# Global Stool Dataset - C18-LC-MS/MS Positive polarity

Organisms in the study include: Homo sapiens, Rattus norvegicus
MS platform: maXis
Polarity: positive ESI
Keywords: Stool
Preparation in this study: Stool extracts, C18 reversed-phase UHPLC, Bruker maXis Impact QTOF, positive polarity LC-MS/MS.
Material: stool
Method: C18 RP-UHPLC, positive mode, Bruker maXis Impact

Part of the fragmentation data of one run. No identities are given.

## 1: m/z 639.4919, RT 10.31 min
strong (>30%): 375.2438 358.2383 357.2324 340.2273 339.2225
medium (5-30%): 639.4850 376.2502 359.2411 341.2304 337.2710 337.2101 336.1352 335.1305 324.2608 323.2564 322.2151 321.3853 321.2149 293.1796 283.2657 155.0697
weak (<5%): 398.2580 341.1780 289.2090 241.1103 212.1064 180.1276 149.0985

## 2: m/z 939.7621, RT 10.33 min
strong (>30%): 640.4940 639.4914 357.2341
medium (5-30%): 641.4951 375.2442 358.2361 340.2260 339.2249
weak (<5%): 643.4975 639.5923 637.4788 458.2856 376.2519 359.2235 345.2472 341.2266 155.0771 102.0684

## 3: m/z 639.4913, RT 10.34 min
strong (>30%): 357.2330 339.2223
medium (5-30%): 639.4960 466.2367 376.2511 375.2444 361.2081 358.2393 357.3014 343.7001 343.1586 341.2269 341.1732 340.2282 339.1548 337.2758 337.1845 336.1349 322.2108 321.2821 321.2145 169.1955 167.1144 166.0907 155.0740 133.0851 103.0409 102.0665

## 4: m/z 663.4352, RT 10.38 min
strong (>30%): 663.4348
medium (5-30%): 605.4276 463.3651 366.1458 363.2866 323.2585
weak (<5%): 661.4390 645.7669 366.3030 365.2272 362.2777 361.2229 361.1743 361.1271 360.2729 357.2401 356.1971 352.1868 337.2849 316.1683 260.0714 217.0650 202.1208 197.0771 193.0378 178.1100 124.0817 73.0900

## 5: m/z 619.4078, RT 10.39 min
strong (>30%): 619.4089 558.0205 540.0101 323.2578 321.2391
medium (5-30%): 602.0298 561.4011 541.0121 477.9925 475.9973 455.9897 415.9742 413.9814 407.2093 393.9733 352.9431 343.1227 331.9571 327.1715 323.3432 319.2261 315.1218 311.9464 291.9370 290.9283 289.9430 287.1240 125.9941

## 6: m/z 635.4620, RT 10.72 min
strong (>30%): 373.2303 355.2165 321.2419
medium (5-30%): 633.4283 466.2147 425.1438 420.1417 374.2319 371.1876 356.2193 338.2082 337.2083 335.2228 335.1322 334.2519 322.6835 322.2515 318.1789 284.1032 217.2260 217.1645 177.1139 169.0495 155.0113 120.0846 111.0789 102.0704 79.8696

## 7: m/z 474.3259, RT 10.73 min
strong (>30%): 196.0625 178.0510
medium (5-30%): 471.3239 456.2087 383.1086 377.6657 355.2141 342.0729 331.2701 279.2350 263.0191 245.1486 221.1015 219.0992 212.1555 197.0649 192.0448 179.0551 173.1204 163.0383 161.0419 160.0390 154.0499 134.0867 133.1017 119.0879 117.0609 109.0289

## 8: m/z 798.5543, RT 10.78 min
strong (>30%): 539.5266 538.5229
medium (5-30%): 796.5598 795.5515 725.3306 698.5165 578.1608 540.5379 538.6088 536.1800 521.5179 521.2256 469.3575 455.0886 437.7526 407.6544 383.1282 349.2237 349.1605 312.2893 294.2846 270.0349 264.2796 255.1042 253.1965 201.0622 135.0782 131.0724

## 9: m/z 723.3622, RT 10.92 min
strong (>30%): 723.3617 721.4764
medium (5-30%): 721.6075 720.3522 695.4296 695.3214 564.4401 541.3523 531.3491 486.9561 437.2123 413.0462 411.2263 409.2052 399.0835 362.8039 344.2456 342.1834 335.1399 304.0956 275.1645 262.1206 259.1363 224.0940 223.0921 195.1119 190.1736 123.0433

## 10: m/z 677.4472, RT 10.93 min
strong (>30%): 677.4498 321.2411
medium (5-30%): 675.0762 619.4389 537.3960 507.2886 475.2196 378.3035 377.2659 373.0544 357.1469 355.2149 351.2705 341.2170 339.0139 338.2092 327.1301 325.2130 322.2473 316.1754 309.1880 304.1684 263.1675 213.9196 210.0848 189.0569 180.1025 130.0686

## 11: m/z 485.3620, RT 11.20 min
strong (>30%): 485.3648
medium (5-30%): 482.8156 482.3813 482.3175 476.9883 469.3051 451.3557 425.3152 414.2057 412.8394 389.1938 385.1418 343.9352 343.1763 321.2765 300.1977 284.1776 277.1592 258.1895 247.2079 236.0868 234.1331 178.0514 165.0953 160.0443 132.9931 131.0495 119.0889

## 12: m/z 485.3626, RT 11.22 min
strong (>30%): 485.3607
medium (5-30%): 483.3842 482.8148 482.3419 482.1599 437.1893 357.1803 355.1965 346.2285 338.2307 262.0849 234.0937 217.1263 183.1239 182.0737 181.1629 178.0541 173.1287 173.0320 167.0939 160.0495 159.1180 149.1341 144.0544 138.0921 134.0659 133.1033 107.0497
